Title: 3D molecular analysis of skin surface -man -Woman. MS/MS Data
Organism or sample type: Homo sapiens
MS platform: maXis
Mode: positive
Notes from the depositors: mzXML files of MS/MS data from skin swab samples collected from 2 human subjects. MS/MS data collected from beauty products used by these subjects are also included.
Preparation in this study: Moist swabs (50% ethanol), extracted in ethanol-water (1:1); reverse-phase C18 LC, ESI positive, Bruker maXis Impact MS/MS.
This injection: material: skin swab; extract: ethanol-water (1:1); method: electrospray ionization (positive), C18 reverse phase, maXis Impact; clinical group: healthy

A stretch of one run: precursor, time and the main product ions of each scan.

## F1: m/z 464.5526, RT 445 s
95.9044:688 102.0685:851 121.1031:753 133.0832:753 146.0993:868 147.1161:720 187.1404:868 205.1952:802 207.0950:753 208.0267:704 287.1724:999 309.1589:720 309.8836:950 311.8694:737 321.1441:737 381.1096:720 383.2102:688 426.3596:770 444.3597:753 456.1969:688 461.3412:770 462.2240:655

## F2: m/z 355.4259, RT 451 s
125.1281:414 148.0615:828 165.1652:463 176.9607:512 185.1154:500 263.2038:548 276.2025:536 280.9417:585 288.1617:646 288.1954:585 293.1621:475 295.1244:512 299.1478:439 317.1418:487 321.3121:987 331.3134:999 335.2860:536 338.3404:719 339.3535:548 340.2816:414 353.2449:414 353.2589:475

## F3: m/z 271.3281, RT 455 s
96.1115:732 137.9971:89 141.0668:910 143.1328:785 152.1478:732 160.1310:606 181.1549:820 185.1539:999 201.1713:732 205.0903:856 209.2233:642 224.2253:642 227.1488:803 235.2145:856 242.0692:642 251.2316:749 269.1357:696

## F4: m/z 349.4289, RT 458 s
80.0585:182 97.9740:218 98.9751:203 133.0888:265 141.0034:182 193.1146:239 198.2249:156 199.9713:120 203.1069:146 224.1484:255 235.1663:192 237.1203:239 259.1086:94 298.2726:229 299.2632:182 307.1979:104 307.2607:208 317.2004:187 325.2079:250 347.2530:999 347.3093:265

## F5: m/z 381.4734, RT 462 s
79.9072:506 128.9640:612 145.0632:853 172.1117:719 181.0242:533 185.0353:586 207.0249:626 210.1546:599 215.0258:559 237.1172:759 245.1570:493 269.2279:773 270.1461:466 313.2119:506 319.1952:693 339.1669:999 340.2395:546 357.1561:653 365.8920:599 379.2066:612 379.2392:599 379.2814:533

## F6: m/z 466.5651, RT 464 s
91.8698:418 125.0953:511 166.1263:546 174.0907:534 177.1204:453 188.1310:511 189.0381:465 201.8721:534 230.0735:581 248.1443:650 251.1239:894 269.2471:442 281.0964:523 387.2037:418 416.3310:430 422.3494:453 426.7816:500 429.2888:418 451.3207:476 463.3015:465 463.3372:430 464.3322:999

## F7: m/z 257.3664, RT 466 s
93.0251:666 95.0822:616 101.0561:483 123.1198:616 125.0949:583 131.1054:999 133.0492:549 137.1311:416 139.1095:616 187.0538:916 210.9939:150 219.2136:882 220.0876:716 255.1828:599

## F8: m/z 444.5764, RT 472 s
102.0546:243 110.1033:265 125.0658:313 188.1278:999 189.1256:211 206.1494:216 226.1148:216 233.1858:216 255.0999:254 275.2543:216 276.1894:238 285.2339:330 285.7248:232 294.2228:248 380.3182:270 385.2313:211 401.3028:216 402.2002:211 404.8383:286 413.8523:324 425.3916:211 442.4643:221

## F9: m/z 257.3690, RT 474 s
97.1068:529 103.0767:597 104.9209:421 121.1011:999 121.1449:108 122.8548:382 122.9762:353 131.1085:451 139.1187:607 143.9955:372 145.1391:186 153.8382:59 165.0655:333 173.1539:441 181.1517:392 187.1624:421 219.1997:470 237.2170:323

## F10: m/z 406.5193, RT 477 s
135.0043:255 151.0981:407 179.1108:407 186.9522:248 195.1167:944 196.1276:324 206.0451:262 212.2579:220 218.1720:241 251.2773:386 255.2642:344 260.0745:213 322.2070:303 359.8883:179 360.3242:999 361.0292:282 361.3327:324 362.6530:413 378.3403:269 387.3222:276 404.2325:324 404.3006:193

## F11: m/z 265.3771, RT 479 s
107.0847:449 109.0985:349 129.1275:511 135.1160:287 137.1337:287 141.1293:302 149.1293:387 151.0316:325 151.1460:426 163.1541:410 165.1003:85 165.1642:349 191.1953:256 207.0998:225 211.7734:39 230.0017:256 234.1302:356 241.1144:325 247.2432:999 249.2588:139 251.8952:333

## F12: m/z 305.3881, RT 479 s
106.9724:824 109.0964:701 168.8336:736 195.1390:999 197.0728:648 213.1279:894 223.1637:473 268.2102:561 272.2401:736 303.1031:386 303.1654:911 303.2659:701

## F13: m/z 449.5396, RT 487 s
119.0569:924 166.9869:492 174.9215:596 192.9818:358 251.2033:611 315.0058:686 317.2240:835 321.0239:522 331.2616:492 351.2526:641 357.1922:641 381.2970:954 393.2124:358 401.7455:745 413.2980:462 432.1490:432 443.3730:566 446.7817:432 447.2151:417 447.2732:566 447.3015:999 447.3386:954

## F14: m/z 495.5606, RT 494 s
122.0366:388 135.0047:500 177.1150:373 201.1797:404 222.1145:420 283.2278:468 295.1656:349 311.2924:341 312.2354:428 312.2962:349 318.1912:349 339.1848:325 359.0554:317 453.3326:999 454.2649:325 454.3445:301 484.3279:436 484.8316:388 492.3616:325 492.8430:365 493.3026:317 493.3557:745

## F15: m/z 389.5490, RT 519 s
99.0761:173 114.1321:192 117.0898:695 125.1329:161 127.1476:383 128.1493:176 135.1005:180 141.1619:297 142.1727:154 155.1745:150 156.1827:158 175.1235:169 197.2230:526 198.2250:376 250.1405:195 255.2719:999 256.2699:319 313.3128:631 314.3114:285 331.1806:165 371.3461:240 387.2665:158

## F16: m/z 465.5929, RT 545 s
170.0940:354 190.9465:419 217.0838:333 260.9424:376 267.1017:483 270.9725:773 275.9015:354 315.0188:548 325.0319:387 341.1993:311 370.9344:451 386.0625:440 417.2786:311 427.2226:429 447.3920:376 450.5272:408 463.1885:462 463.2811:999 463.3360:569 463.3709:451 463.7845:644 464.0883:462

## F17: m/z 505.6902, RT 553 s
172.0073:839 184.9563:739 193.2123:939 216.9960:999 244.0280:959 256.9986:879 264.2921:779 290.1142:759 301.1080:699 303.1386:879 309.3273:699 320.9612:799 345.1541:739 360.2194:759 373.0843:779 376.3320:859 377.1084:799 381.4261:819 385.4283:799 414.4463:719 422.1720:739 503.4931:779

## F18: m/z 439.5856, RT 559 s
227.0336:287 251.2881:304 262.1935:400 271.0683:434 273.1530:235 293.2621:365 301.0980:426 339.8067:304 347.7885:452 354.1454:304 374.0735:382 376.6607:252 389.3028:374 397.3666:261 405.3207:261 419.3313:348 422.3648:469 422.9949:243 431.8039:252 436.3692:365 437.3869:999 437.4300:269

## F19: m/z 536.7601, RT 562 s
130.0312:521 216.0099:340 224.7578:617 227.0371:436 235.2609:372 236.2204:500 257.1877:351 259.7827:404 266.0527:489 294.3236:531 301.2610:340 315.1273:340 332.1105:478 333.3121:414 337.0443:999 439.3518:414 454.9987:425 466.0560:404 471.5027:340 499.5439:351 533.5037:478 534.5293:351

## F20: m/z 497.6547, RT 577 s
217.0349:545 226.9505:999 227.0533:242 285.2919:484 289.1633:363 331.0518:530 347.9527:484 359.3091:696 363.9179:560 418.7816:590 424.4117:484 430.9051:560 455.1148:454 492.3321:348 494.8431:772 495.2316:696 495.2426:514 495.2593:303 495.2756:514 495.2912:651 495.3864:545

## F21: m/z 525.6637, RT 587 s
158.9128:596 184.0433:771 220.1681:999 239.8949:596 255.9310:526 293.1256:789 324.9041:508 345.0081:508 364.8941:771 388.0607:403 392.6999:421 392.8892:473 393.8838:456 417.3535:631 451.3755:543 452.3851:807 474.0323:666 494.9671:438 522.3947:701 522.5493:648 523.3092:421 523.6234:579

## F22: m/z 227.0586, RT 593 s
90.9785:256 134.9345:35 158.9604:999 167.1390:105 188.9046:267 196.1101:203 197.1091:279 198.1160:267 210.1201:256

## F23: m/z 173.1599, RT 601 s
95.1200:323 96.0421:999 116.0518:632 145.0827:573

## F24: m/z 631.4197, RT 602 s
158.9643:417 164.9184:455 270.9703:594 287.9633:531 329.6992:468 389.2532:518 423.9362:442 464.1716:569 464.8492:556 474.9554:708 491.9921:670 498.1196:455 498.8882:961 498.9326:645 512.9280:455 528.4975:455 620.9581:430 628.1937:746 628.4082:771 628.9121:619 629.4062:999 629.4861:746

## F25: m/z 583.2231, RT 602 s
135.0013:650 226.9483:365 228.9582:278 254.9482:270 309.1007:325 313.8769:349 380.0277:278 430.9340:262 447.9857:270 448.9001:309 532.3608:278 536.3672:365 567.4415:270 568.3330:476 578.0754:325 579.3630:357 579.4875:270 579.5786:531 581.2852:476 581.3332:349 581.4107:999 581.4724:412

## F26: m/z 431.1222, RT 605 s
158.9614:112 226.9506:999 227.9527:131 228.9519:270 242.9183:177 273.1296:197 312.2921:135 320.8598:143 401.9568:42 429.1756:120 429.2622:162 429.3158:147 431.1236:116

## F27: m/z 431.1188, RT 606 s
90.9762:380 158.9623:293 159.9678:317 203.0470:301 222.2364:119 226.9507:999 228.9608:444 268.7080:262 311.7261:206 312.2990:341 365.1026:349 391.9149:40 428.3764:309 428.4461:317 429.3054:301

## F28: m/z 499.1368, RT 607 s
155.0285:190 226.9475:999 227.9563:234 228.0585:45 228.9583:262 229.0150:73 229.1897:151 287.9832:156 295.0907:273 308.9568:223 350.9987:179 362.9301:519 362.9628:279 363.9325:151 364.9239:184 366.0004:229 372.1090:318 376.1888:251 443.3810:296 458.9426:190 497.2310:251 497.2665:179
